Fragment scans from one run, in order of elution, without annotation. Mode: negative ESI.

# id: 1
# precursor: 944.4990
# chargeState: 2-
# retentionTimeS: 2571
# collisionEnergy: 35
mz	I(rel)
690.4684	5
734.4212	13
857.4766	6
858.0916	5
904.8942	35
913.8380	96
914.8865	17
922.9306	32
926.5381	100
927.2016	89
935.6577	7
1118.5613	9
1136.6370	7
1305.8861	5
$$$$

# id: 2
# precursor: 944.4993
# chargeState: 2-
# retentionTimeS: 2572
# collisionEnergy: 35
mz	I(rel)
734.3882	7
904.6457	17
905.5894	5
913.7534	57
914.7782	8
922.7139	15
926.7393	100
1136.5908	5
$$$$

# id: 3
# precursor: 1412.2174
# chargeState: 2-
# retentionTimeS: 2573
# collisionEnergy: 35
mz	I(rel)
651.4528	18
879.5986	40
962.5756	20
1379.6448	18
1382.4409	29
1388.5701	100
1391.5016	63
1394.5208	45
1395.3219	19
1397.2268	35
1397.8557	21
1773.9612	18
1843.8207	22
1926.8287	20
$$$$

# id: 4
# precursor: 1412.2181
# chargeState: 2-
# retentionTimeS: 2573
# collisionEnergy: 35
mz	I(rel)
651.4725	20
879.6090	46
962.5619	22
1150.4390	21
1382.5469	25
1388.5918	100
1389.3468	22
1391.6025	76
1394.8590	63
1397.1836	27
1397.9106	56
1773.9313	22
1774.9874	18
1926.8889	23
$$$$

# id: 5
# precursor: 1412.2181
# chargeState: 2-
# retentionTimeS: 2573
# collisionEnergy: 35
mz	I(rel)
879.5214	76
962.2866	15
1077.1310	18
1085.9982	16
1150.1781	30
1287.5515	21
1379.2124	28
1382.2555	28
1388.1963	100
1391.2468	91
1394.5928	62
1397.1765	60
1774.0421	25
1926.9344	38
$$$$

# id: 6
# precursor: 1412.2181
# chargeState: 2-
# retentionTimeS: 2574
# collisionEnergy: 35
mz	I(rel)
879.6675	28
880.6246	17
962.5592	21
1150.5344	19
1382.9595	33
1389.0671	100
1389.8563	21
1391.8445	73
1394.7096	24
1395.3583	51
1397.7264	50
1398.3318	31
1844.8240	19
1927.8127	16
$$$$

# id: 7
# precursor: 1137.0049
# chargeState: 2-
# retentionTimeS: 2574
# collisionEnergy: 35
mz	I(rel)
965.3208	5
974.2703	11
996.2163	10
1035.9531	7
1044.5100	7
1057.0706	6
1066.0569	16
1066.6919	13
1079.7539	6
1088.3223	26
1093.3296	9
1106.3873	15
1107.0808	5
1115.2955	100
$$$$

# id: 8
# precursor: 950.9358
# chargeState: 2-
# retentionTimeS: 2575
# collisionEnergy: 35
mz	I(rel)
668.5007	6
737.9951	5
814.9871	7
824.1119	22
864.0728	5
884.6243	5
893.0567	15
893.6635	40
902.1224	100
933.3589	7
1135.6447	5
1277.6403	5
$$$$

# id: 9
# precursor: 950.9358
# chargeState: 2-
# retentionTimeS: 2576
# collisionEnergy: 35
mz	I(rel)
668.4898	5
815.2082	6
824.3068	17
864.1772	4
893.6467	45
902.2571	100
903.1277	4
933.6289	11
1135.6265	6
$$$$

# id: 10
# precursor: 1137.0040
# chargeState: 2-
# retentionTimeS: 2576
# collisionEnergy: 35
mz	I(rel)
974.0431	8
974.6694	7
987.1035	5
996.2051	12
1036.2666	7
1044.4167	6
1066.3691	34
1079.0779	6
1088.2969	30
1093.3317	11
1106.3446	17
1107.1152	5
1115.2700	100
1119.6694	5
$$$$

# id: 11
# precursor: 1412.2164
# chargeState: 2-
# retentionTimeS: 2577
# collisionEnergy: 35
mz	I(rel)
879.6418	75
962.5504	28
1150.2035	32
1379.8726	37
1382.5200	44
1388.2174	88
1388.9146	82
1391.5107	93
1394.5637	93
1395.3887	25
1397.4114	100
1773.7976	34
1844.0100	24
1926.8004	40
$$$$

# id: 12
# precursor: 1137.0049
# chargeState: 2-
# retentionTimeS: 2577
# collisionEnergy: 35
mz	I(rel)
952.1373	5
965.0248	6
974.0504	19
996.0654	12
1005.0110	6
1036.0886	7
1057.0817	8
1066.1683	28
1079.2375	18
1088.0007	20
1092.9749	10
1106.4236	29
1115.0049	100
1122.0698	4
$$$$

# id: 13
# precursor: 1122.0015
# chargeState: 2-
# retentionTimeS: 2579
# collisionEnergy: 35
mz	I(rel)
950.2561	5
959.2552	17
972.2970	6
981.2246	13
1021.1915	7
1029.3313	10
1042.8206	7
1051.2793	34
1064.6477	6
1073.2620	33
1078.3499	10
1091.3877	18
1092.1068	6
1100.2598	100
$$$$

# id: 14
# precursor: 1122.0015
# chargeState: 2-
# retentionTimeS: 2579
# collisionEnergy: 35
mz	I(rel)
959.0377	21
972.1074	11
981.0223	15
1020.9568	7
1029.0364	12
1041.9312	7
1051.0117	38
1064.0220	13
1064.6687	7
1073.0649	35
1078.0411	9
1091.0312	15
1091.6548	9
1100.0498	100
$$$$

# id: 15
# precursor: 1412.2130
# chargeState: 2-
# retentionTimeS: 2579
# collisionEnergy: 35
mz	I(rel)
651.5393	21
879.6557	48
880.5527	21
962.5591	22
1379.6588	28
1388.6204	100
1389.3734	42
1391.1112	31
1391.7385	74
1394.8485	47
1397.4877	82
1773.9104	20
1843.9117	25
1926.8346	31
$$$$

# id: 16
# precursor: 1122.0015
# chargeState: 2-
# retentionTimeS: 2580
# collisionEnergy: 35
mz	I(rel)
959.1394	11
959.8282	8
981.0297	9
981.8082	10
1029.3662	9
1051.1370	20
1051.8926	22
1064.3718	12
1073.1377	21
1073.7676	18
1091.3643	19
1092.3079	10
1100.3455	100
1101.1306	13
$$$$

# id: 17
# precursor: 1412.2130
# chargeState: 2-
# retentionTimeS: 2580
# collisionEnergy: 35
mz	I(rel)
651.4557	17
879.5950	49
962.5585	17
1150.2681	22
1379.2842	19
1382.3047	33
1385.4686	12
1388.2634	100
1391.2070	79
1394.5452	72
1397.3190	36
1773.8850	24
1844.0245	25
1926.8958	27
$$$$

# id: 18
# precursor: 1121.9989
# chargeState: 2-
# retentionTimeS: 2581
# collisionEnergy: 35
mz	I(rel)
937.2643	5
959.2021	16
972.2574	6
981.2344	16
1021.2402	7
1029.2423	11
1042.5225	7
1051.2886	41
1064.7012	13
1073.2902	34
1078.2743	11
1091.3564	18
1092.1687	6
1100.2684	100
$$$$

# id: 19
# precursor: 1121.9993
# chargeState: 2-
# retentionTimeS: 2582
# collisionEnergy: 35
mz	I(rel)
937.0442	5
949.9410	6
959.0265	22
981.0154	17
1021.0909	7
1029.0955	9
1030.0021	7
1042.1487	9
1051.1155	37
1064.1174	14
1073.0748	36
1078.0315	14
1091.2922	26
1100.0433	100
$$$$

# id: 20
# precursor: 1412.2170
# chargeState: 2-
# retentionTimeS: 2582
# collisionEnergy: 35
mz	I(rel)
879.6000	60
962.5784	28
1150.4011	43
1379.6251	38
1382.4985	36
1388.2463	49
1388.9426	92
1391.5237	100
1394.6334	57
1395.4453	40
1397.1572	22
1397.8403	76
1926.8767	24
1927.8523	27
$$$$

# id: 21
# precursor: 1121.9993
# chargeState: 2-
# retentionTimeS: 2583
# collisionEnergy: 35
mz	I(rel)
959.0132	9
959.7235	11
981.3014	21
1029.3572	11
1042.7970	11
1051.3148	52
1064.1531	9
1064.7958	11
1073.3896	40
1078.2557	13
1091.3491	22
1092.1515	19
1100.0073	63
1100.6794	100
$$$$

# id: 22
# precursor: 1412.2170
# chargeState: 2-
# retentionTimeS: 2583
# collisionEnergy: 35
mz	I(rel)
651.4160	14
879.5287	55
962.6067	20
1150.1565	16
1379.5652	18
1382.2659	31
1388.2104	100
1391.1926	61
1394.2151	33
1394.8699	15
1397.2478	53
1773.8629	28
1843.8492	36
1926.8976	22
$$$$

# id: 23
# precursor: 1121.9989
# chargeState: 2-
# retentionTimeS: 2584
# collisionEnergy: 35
mz	I(rel)
937.3547	5
959.0419	10
959.6780	7
981.2366	16
1020.9141	7
1029.3247	8
1042.7126	5
1051.0703	20
1051.6866	17
1064.2606	13
1073.3147	26
1077.9890	7
1091.4259	18
1100.2639	100
$$$$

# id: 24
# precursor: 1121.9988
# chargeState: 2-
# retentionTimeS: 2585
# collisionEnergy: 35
mz	I(rel)
937.1720	7
950.0696	6
958.9999	23
972.0703	5
981.0564	17
1021.1726	8
1029.0607	9
1042.2600	11
1051.0476	44
1064.1113	16
1073.0574	32
1078.0417	16
1091.3247	26
1100.0386	100
$$$$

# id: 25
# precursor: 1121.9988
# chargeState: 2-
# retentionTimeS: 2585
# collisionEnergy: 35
mz	I(rel)
959.3447	16
972.2861	8
981.3313	20
1029.3429	8
1051.3391	31
1052.1340	9
1064.2844	15
1073.3428	26
1074.0966	9
1091.3774	12
1092.1306	10
1099.9802	48
1100.6934	87
1997.1731	100
$$$$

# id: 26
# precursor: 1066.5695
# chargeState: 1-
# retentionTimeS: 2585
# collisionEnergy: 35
mz	I(rel)
490.4048	5
822.8655	4
906.1177	100
1044.1346	11
$$$$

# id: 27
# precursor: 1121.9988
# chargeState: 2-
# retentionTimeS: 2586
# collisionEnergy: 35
mz	I(rel)
950.6835	5
959.4901	10
960.1526	7
981.5952	13
1021.7400	7
1029.7482	8
1043.2683	6
1051.8323	28
1064.7584	11
1073.7993	28
1078.5059	5
1092.2510	20
1100.7456	100
1101.6252	9
$$$$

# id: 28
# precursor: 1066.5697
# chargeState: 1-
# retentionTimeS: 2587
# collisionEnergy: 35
mz	I(rel)
304.1609	5
752.5487	16
782.3253	10
806.2395	15
840.4713	8
906.0427	100
1000.6450	7
1014.7787	6
$$$$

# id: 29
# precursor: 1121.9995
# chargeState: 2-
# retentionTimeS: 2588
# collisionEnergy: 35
mz	I(rel)
959.4551	11
960.2021	7
981.7245	16
1021.7765	8
1029.7676	8
1042.8077	7
1051.6458	27
1052.3226	11
1064.7706	12
1073.7726	32
1078.5612	7
1091.9281	19
1100.7080	100
1101.6580	7
$$$$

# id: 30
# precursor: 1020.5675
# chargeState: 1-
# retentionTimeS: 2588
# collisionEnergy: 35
mz	I(rel)
375.3374	17
587.4294	33
766.4893	6
808.4785	41
978.6086	100
1003.5502	92
$$$$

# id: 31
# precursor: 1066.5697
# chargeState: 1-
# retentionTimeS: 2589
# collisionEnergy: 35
mz	I(rel)
597.2581	7
806.8365	13
832.1616	12
855.4349	14
907.1307	100
976.5613	9
997.8899	7
1018.7064	16
1023.4237	6
1039.4119	20
$$$$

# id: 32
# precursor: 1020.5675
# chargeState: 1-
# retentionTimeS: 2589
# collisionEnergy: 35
mz	I(rel)
357.2483	5
375.3078	21
531.3113	8
548.4581	7
587.4412	51
588.3958	17
767.4169	4
808.5028	51
809.6185	29
914.7104	5
978.5957	97
979.6052	90
1003.6133	100
1004.6909	64
$$$$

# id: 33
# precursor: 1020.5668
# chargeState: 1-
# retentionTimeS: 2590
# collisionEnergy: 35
mz	I(rel)
375.2389	18
531.3717	5
548.4045	7
587.4038	33
743.6704	4
766.5864	4
808.5457	40
978.5447	100
1003.5872	93
$$$$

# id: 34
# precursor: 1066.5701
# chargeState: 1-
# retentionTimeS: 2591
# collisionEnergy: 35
mz	I(rel)
906.1481	100
1005.1560	6
1045.7627	17
$$$$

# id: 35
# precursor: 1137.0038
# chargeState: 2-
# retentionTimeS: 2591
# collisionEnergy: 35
mz	I(rel)
974.0160	16
996.0596	14
1014.2039	7
1036.0101	15
1044.0540	10
1066.0061	28
1079.1433	7
1088.0581	27
1093.2776	8
1105.9478	10
1106.5590	19
1115.0344	100
1119.0334	7
1122.1086	10
$$$$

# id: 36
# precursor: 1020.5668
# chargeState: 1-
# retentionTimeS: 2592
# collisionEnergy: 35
mz	I(rel)
375.2825	25
376.2277	4
548.5115	6
587.3368	42
588.3978	13
808.4989	53
809.5577	31
914.5570	4
978.6920	100
979.6516	67
1003.0291	7
1003.6500	76
1004.6716	66
$$$$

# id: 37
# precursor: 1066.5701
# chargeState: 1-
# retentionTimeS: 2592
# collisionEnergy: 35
mz	I(rel)
492.3532	14
557.4656	11
974.7896	31
976.6155	25
987.8448	100
994.6208	25
1018.2734	13
1030.1891	16
$$$$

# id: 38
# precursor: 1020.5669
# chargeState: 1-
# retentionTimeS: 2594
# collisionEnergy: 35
mz	I(rel)
325.3574	5
357.4229	5
375.3080	15
531.2328	6
548.3475	6
587.3788	23
741.8630	6
766.6703	9
808.3781	30
978.6932	100
1003.6737	85
$$$$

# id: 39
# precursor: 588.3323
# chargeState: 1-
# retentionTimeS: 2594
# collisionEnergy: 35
mz	I(rel)
332.3594	4
365.2338	23
376.3463	83
471.3788	100
482.4307	12
$$$$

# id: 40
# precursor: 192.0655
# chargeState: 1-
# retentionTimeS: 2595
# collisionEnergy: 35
mz	I(rel)
73.8517	100
$$$$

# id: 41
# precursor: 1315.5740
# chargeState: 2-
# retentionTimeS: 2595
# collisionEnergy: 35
mz	I(rel)
1066.2307	37
1088.0342	38
1106.4470	33
1137.1100	61
1194.8051	32
1235.8813	39
1244.8835	47
1257.9419	100
1266.5433	79
1267.1670	65
1284.9734	57
1291.7595	48
1293.5599	83
1297.8010	85
$$$$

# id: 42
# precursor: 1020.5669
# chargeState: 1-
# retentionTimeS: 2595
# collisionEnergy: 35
mz	I(rel)
375.2793	24
587.3148	22
588.4457	10
741.5551	6
764.6464	6
766.5798	15
808.4835	31
809.4347	11
955.8552	9
978.6160	100
979.6938	58
999.9617	6
1003.6882	79
1004.7371	49
$$$$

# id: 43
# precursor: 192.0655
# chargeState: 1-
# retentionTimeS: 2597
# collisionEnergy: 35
mz	I(rel)
73.8473	100
$$$$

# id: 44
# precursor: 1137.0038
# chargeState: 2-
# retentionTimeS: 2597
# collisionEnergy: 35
mz	I(rel)
973.9896	6
974.6027	5
983.5813	5
996.1052	7
1044.2598	10
1066.1396	22
1066.7551	14
1079.3181	13
1084.5325	5
1088.2715	28
1093.1626	13
1106.3320	13
1107.0645	8
1115.2595	100
$$$$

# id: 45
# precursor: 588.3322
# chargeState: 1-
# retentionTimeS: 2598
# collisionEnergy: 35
mz	I(rel)
259.0328	5
365.4351	31
376.3228	78
471.3415	100
482.3005	8
489.1724	5
570.0771	5
$$$$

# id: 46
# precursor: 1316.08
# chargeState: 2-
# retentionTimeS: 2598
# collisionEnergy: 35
mz	I(rel)
1088.2209	29
1106.2063	28
1115.3103	29
1137.0767	66
1235.9760	38
1257.5345	58
1258.2672	36
1266.6113	39
1267.2781	83
1285.0703	30
1293.4424	96
1294.2180	57
1297.5402	32
1985.1731	100
$$$$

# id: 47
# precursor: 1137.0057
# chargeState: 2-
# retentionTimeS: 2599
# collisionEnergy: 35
mz	I(rel)
974.2745	30
987.2888	17
995.9695	14
1057.4984	26
1066.3386	50
1067.2091	19
1079.2600	17
1088.3591	53
1089.1946	17
1093.3406	19
1106.4568	29
1114.9921	73
1115.6023	100
1116.2057	28
$$$$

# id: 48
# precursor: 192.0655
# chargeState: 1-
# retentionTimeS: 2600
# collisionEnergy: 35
mz	I(rel)
111.0207	37
120.0671	31
120.9412	5
148.0974	92
148.9529	9
163.1152	36
174.2172	100
176.2069	16
$$$$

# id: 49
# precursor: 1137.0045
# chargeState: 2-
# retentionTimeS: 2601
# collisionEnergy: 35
mz	I(rel)
974.0614	11
987.2726	7
996.1470	11
1035.9675	9
1044.4124	12
1057.2294	9
1065.9443	9
1066.5625	14
1078.8466	7
1088.3915	17
1093.2433	13
1106.8231	18
1115.2924	100
1122.3647	8
$$$$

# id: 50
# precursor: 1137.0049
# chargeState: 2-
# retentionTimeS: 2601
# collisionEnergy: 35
mz	I(rel)
965.0741	11
974.2697	17
987.2323	10
1014.3535	14
1036.0430	12
1044.7645	13
1066.4364	55
1067.0706	19
1079.8142	10
1088.3878	44
1093.3672	9
1106.6343	28
1115.3499	100
1116.0178	36
$$$$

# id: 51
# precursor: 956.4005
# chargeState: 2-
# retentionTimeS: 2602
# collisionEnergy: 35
mz	I(rel)
752.5328	9
775.3296	5
792.5255	11
795.4636	9
898.8032	17
907.5212	100
1022.4483	12
1039.6415	5
1062.5605	5
$$$$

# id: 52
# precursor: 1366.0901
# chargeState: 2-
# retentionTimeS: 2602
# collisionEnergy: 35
mz	I(rel)
1106.3325	14
1205.7947	14
1249.7725	14
1286.2461	19
1295.1136	31
1308.1530	60
1317.0807	63
1317.7711	23
1335.0293	26
1335.6350	32
1342.3246	25
1344.2146	100
1348.1508	25
1349.1588	16
$$$$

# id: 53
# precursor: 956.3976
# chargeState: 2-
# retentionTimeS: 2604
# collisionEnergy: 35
mz	I(rel)
752.5025	6
775.5269	4
786.4982	4
792.5123	15
795.4590	8
898.8348	20
907.5699	100
1022.4339	12
1039.5205	4
1062.4054	4
$$$$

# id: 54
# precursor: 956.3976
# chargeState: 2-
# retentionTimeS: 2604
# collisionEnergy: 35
mz	I(rel)
752.3300	6
775.4602	5
792.5868	10
898.5551	6
899.2539	18
907.7235	100
1022.3845	11
$$$$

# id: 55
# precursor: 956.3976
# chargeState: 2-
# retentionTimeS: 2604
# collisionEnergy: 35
mz	I(rel)
752.4265	6
792.4844	8
793.4255	6
898.8726	13
899.6933	12
907.7501	100
908.5288	27
1022.4412	11
1023.3989	5
$$$$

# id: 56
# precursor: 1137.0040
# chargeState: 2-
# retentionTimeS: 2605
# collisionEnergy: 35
mz	I(rel)
974.3585	14
987.1141	5
996.0212	12
1005.4912	6
1014.1149	8
1035.7966	6
1057.4033	10
1066.2533	36
1079.3116	11
1088.4194	23
1093.1782	16
1106.5411	16
1115.3085	100
1119.2728	4
$$$$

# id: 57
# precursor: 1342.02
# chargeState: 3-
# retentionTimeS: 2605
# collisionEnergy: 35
mz	I(rel)
1122.6819	48
1162.3333	60
1238.8135	60
1277.1147	42
1277.9519	100
1293.0382	60
1298.6997	34
1305.5640	33
1321.0906	18
1687.5664	62
1805.8138	17
1870.7919	46
1962.3080	17
1977.1287	15
$$$$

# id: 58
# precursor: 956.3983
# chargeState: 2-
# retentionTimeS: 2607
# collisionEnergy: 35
mz	I(rel)
752.4688	5
775.5001	6
792.4959	11
795.6443	4
898.8593	19
899.5340	8
907.7147	100
1022.4009	10
$$$$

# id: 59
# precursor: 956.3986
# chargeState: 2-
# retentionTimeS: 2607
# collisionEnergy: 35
mz	I(rel)
752.4423	8
775.4263	5
786.6040	4
792.4695	12
795.4903	5
898.8931	26
907.5114	100
1022.4986	11
1039.5359	4
1062.3439	6
$$$$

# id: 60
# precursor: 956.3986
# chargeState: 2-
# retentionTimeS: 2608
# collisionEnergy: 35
mz	I(rel)
752.4140	5
775.4556	5
792.5014	11
793.5540	5
898.8841	13
899.5642	11
907.8087	100
908.5541	24
1022.4585	11
1023.5122	4
$$$$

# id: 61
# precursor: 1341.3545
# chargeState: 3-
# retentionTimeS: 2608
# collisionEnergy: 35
mz	I(rel)
1197.7466	11
1323.9578	100
1672.7125	15
1683.4904	51
1689.6093	61
1716.0228	12
1727.3446	14
1819.6472	80
1869.7860	41
1894.8866	29
1909.1234	11
1921.7644	28
1934.1383	8
1994.4319	14
$$$$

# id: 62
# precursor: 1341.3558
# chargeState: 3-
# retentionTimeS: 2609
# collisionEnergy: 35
mz	I(rel)
366.5326	17
941.8448	27
1026.4862	26
1298.0098	8
1310.6965	100
1319.2271	42
1582.6952	5
1825.3646	6
1834.6290	8
1960.5927	12
1975.8732	6
$$$$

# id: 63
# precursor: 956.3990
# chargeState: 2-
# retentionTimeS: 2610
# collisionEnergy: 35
mz	I(rel)
752.3823	6
775.4891	5
792.5383	12
795.6299	6
898.9018	18
899.5942	5
907.7077	100
1022.4072	12
1023.4809	4
$$$$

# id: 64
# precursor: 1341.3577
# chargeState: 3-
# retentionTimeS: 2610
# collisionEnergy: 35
mz	I(rel)
430.1359	16
816.7967	35
907.4020	23
1069.6367	100
1858.1957	55
1858.9792	45
1880.3947	26
1884.0214	20
1949.9615	15
1988.2869	44
1998.9856	78
$$$$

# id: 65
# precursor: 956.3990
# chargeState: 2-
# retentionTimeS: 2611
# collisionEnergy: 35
mz	I(rel)
752.4375	4
775.5154	4
792.4435	8
793.4659	5
795.7747	9
899.3232	22
907.9216	100
908.6818	31
1022.4053	7
1023.4426	7
$$$$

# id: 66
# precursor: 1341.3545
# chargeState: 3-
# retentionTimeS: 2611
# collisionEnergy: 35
mz	I(rel)
1061.4435	100
1292.8474	85
1297.2092	20
1301.2729	25
1741.0219	14
1879.8781	13
1888.8196	9
1901.9867	10
1916.1071	14
1918.1119	8
1968.7643	13
1969.4474	18
1972.3840	9
1998.3450	28
$$$$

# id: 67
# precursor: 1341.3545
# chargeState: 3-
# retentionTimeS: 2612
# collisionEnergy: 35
mz	I(rel)
837.5433	31
851.5671	37
1234.0510	48
1313.4734	100
1324.2124	37
1943.9860	31
1944.8254	66
1957.2213	39
1972.5970	64
1979.8163	58
1991.4130	18
$$$$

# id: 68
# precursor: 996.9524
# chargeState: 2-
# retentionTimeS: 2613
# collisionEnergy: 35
mz	I(rel)
951.1355	5
960.3013	9
966.2672	16
966.9906	5
975.2815	100
976.2007	12
982.2368	17
$$$$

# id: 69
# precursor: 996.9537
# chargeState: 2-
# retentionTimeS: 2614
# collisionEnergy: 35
mz	I(rel)
883.1448	5
951.0746	6
966.1704	20
975.1870	100
981.9617	7
982.6361	6
$$$$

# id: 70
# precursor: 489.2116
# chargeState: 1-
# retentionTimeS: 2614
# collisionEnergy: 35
mz	I(rel)
374.2606	100
445.2425	5
$$$$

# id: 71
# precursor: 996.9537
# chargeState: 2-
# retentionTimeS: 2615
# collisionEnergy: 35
mz	I(rel)
809.7256	6
883.2212	7
923.1121	4
951.4691	6
960.7075	16
965.9540	9
966.6560	27
975.3561	100
976.0488	56
982.3508	19
983.2712	7
$$$$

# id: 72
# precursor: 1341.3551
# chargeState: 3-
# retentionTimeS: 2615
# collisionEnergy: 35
mz	I(rel)
852.7244	33
1018.4391	9
1257.6923	100
1291.6504	98
1319.5176	44
1323.6570	11
1324.5032	15
1735.8309	21
1916.7582	12
1918.5868	12
1958.5934	15
1964.2590	10
1977.5580	22
1993.5236	15
$$$$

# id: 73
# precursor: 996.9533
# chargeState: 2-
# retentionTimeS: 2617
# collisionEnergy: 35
mz	I(rel)
787.6440	5
960.1685	13
966.2694	28
973.3696	4
975.2388	100
976.0441	12
982.2700	14
$$$$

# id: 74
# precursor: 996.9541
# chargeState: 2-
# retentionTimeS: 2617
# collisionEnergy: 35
mz	I(rel)
960.2112	14
966.2838	27
975.2156	100
982.1725	16
$$$$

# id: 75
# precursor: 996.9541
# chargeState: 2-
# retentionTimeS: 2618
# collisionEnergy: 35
mz	I(rel)
883.2428	5
900.8582	5
960.6582	9
965.9242	8
966.7427	22
973.7181	4
975.3651	100
976.1362	34
982.2706	11
982.9873	6
$$$$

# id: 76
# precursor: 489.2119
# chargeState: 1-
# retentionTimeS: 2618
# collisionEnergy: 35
mz	I(rel)
374.2151	100
$$$$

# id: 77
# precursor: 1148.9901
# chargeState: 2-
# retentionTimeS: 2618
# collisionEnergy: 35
mz	I(rel)
752.4797	5
1022.4779	11
1039.5881	11
1091.4800	15
1092.2003	7
1100.3917	100
1160.7609	4
1177.6538	10
1178.6952	5
$$$$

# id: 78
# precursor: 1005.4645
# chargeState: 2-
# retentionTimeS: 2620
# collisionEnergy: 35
mz	I(rel)
799.7537	8
821.7062	27
834.7655	10
843.6320	38
900.7867	9
920.5234	5
959.6466	8
961.8302	17
974.8013	22
981.8267	15
983.7787	100
988.2593	5
990.7457	20
1992.1652	22
$$$$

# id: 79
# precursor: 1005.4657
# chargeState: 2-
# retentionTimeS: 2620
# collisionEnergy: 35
mz	I(rel)
799.4535	7
812.5786	6
821.4430	31
834.6711	11
843.4684	51
900.4832	8
959.5874	13
961.5322	21
968.5413	13
974.7273	35
981.5043	17
983.5645	100
987.7639	12
990.5686	22
$$$$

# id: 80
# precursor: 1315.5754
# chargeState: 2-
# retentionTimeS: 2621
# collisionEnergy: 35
mz	I(rel)
1199.8833	14
1207.6532	10
1213.9493	21
1216.5553	19
1222.5549	9
1223.3553	15
1231.7201	100
1275.1284	10
1283.6741	40
1291.5748	18
1292.2340	8
1293.8024	20
1297.9789	10
1703.7814	8
$$$$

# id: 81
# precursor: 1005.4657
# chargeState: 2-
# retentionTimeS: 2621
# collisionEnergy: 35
mz	I(rel)
821.7054	31
835.2003	8
843.7601	46
844.5470	7
959.8098	12
961.8384	14
968.8325	9
974.8298	20
975.6182	13
982.2354	14
983.8542	100
984.5625	27
987.7787	7
990.8365	20
$$$$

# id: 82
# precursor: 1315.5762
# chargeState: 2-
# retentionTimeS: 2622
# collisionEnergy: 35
mz	I(rel)
1200.0022	16
1210.0952	14
1214.4534	24
1216.9371	33
1222.9858	14
1231.5542	21
1232.2874	100
1274.9868	16
1283.9690	32
1284.8984	20
1292.2550	31
1293.9479	26
1298.5806	14
1985.7703	10
$$$$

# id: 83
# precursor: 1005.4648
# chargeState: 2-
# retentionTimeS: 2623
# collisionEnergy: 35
mz	I(rel)
799.7313	6
821.6360	27
834.8298	6
843.6801	38
900.6835	7
959.6821	8
961.7694	12
968.7977	10
974.4939	12
975.1101	17
982.1389	11
983.7537	100
987.9060	5
990.7522	25
$$$$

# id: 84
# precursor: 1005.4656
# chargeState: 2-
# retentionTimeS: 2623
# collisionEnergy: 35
mz	I(rel)
799.5065	7
821.4935	30
834.6440	11
843.4446	36
900.4669	7
959.5950	11
961.4310	14
968.5833	12
974.4670	16
975.0781	10
981.6897	15
983.5750	100
987.9185	9
990.5276	23
$$$$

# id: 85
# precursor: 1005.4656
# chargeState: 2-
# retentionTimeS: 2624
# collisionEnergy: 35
mz	I(rel)
821.4817	21
822.2238	19
843.7346	62
959.7988	13
962.1833	15
968.8438	14
974.8573	28
975.6152	18
982.3088	18
983.5033	65
984.2078	100
987.8799	13
990.5087	15
991.1570	25
$$$$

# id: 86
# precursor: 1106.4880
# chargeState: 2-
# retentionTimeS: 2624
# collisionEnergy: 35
mz	I(rel)
1060.7384	18
1066.7844	9
1069.8228	10
1075.7584	50
1082.4978	25
1083.1952	19
1084.7903	100
1088.8772	27
1089.5874	9
1090.5374	10
1091.6184	28
1687.6954	13
1688.6783	10
1985.3336	15
$$$$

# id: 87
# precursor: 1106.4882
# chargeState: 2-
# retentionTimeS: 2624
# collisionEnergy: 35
mz	I(rel)
525.2546	9
1005.5422	13
1060.5029	10
1062.5530	12
1066.8201	9
1069.5070	11
1075.7141	45
1082.7032	34
1084.5872	100
1088.4829	12
1089.1342	20
1090.4834	10
1091.5183	27
1687.7014	21
$$$$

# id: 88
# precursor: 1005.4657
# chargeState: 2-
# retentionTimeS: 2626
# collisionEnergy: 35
mz	I(rel)
821.6117	22
834.7917	6
843.6847	38
920.5090	5
952.8079	5
959.4939	5
961.7697	16
968.7358	14
974.8483	24
975.5693	5
981.7805	14
983.7703	100
987.9314	7
990.7313	24
$$$$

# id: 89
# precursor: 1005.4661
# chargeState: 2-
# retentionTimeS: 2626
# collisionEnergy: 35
mz	I(rel)
799.6182	6
812.6140	6
821.5160	27
834.6617	7
843.4515	37
900.4629	8
959.5468	12
961.5021	16
968.5059	9
974.6768	31
981.5747	16
983.5913	100
988.1757	7
990.4695	20
$$$$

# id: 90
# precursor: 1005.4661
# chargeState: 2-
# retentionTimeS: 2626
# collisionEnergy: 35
mz	I(rel)
821.7760	30
834.7280	9
843.6910	41
844.4855	8
959.7732	8
961.7467	13
968.7247	10
974.7839	22
975.5161	10
981.8656	13
983.8489	100
984.6516	19
988.4075	7
990.7742	19
$$$$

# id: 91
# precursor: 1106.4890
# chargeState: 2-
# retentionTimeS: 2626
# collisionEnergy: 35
mz	I(rel)
525.3193	8
843.4902	7
1046.3456	7
1060.6650	10
1062.8529	11
1069.8134	13
1075.7865	46
1082.8077	31
1084.7854	100
1089.1249	24
1090.4409	7
1091.7592	36
1687.7258	13
1688.6481	8
$$$$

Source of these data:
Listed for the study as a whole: food metagenome, blank sample
Acquired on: LTQ-FT (Thermo Fisher Scientific)
Sample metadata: food: Liquid milk; organism: food metagenome
Data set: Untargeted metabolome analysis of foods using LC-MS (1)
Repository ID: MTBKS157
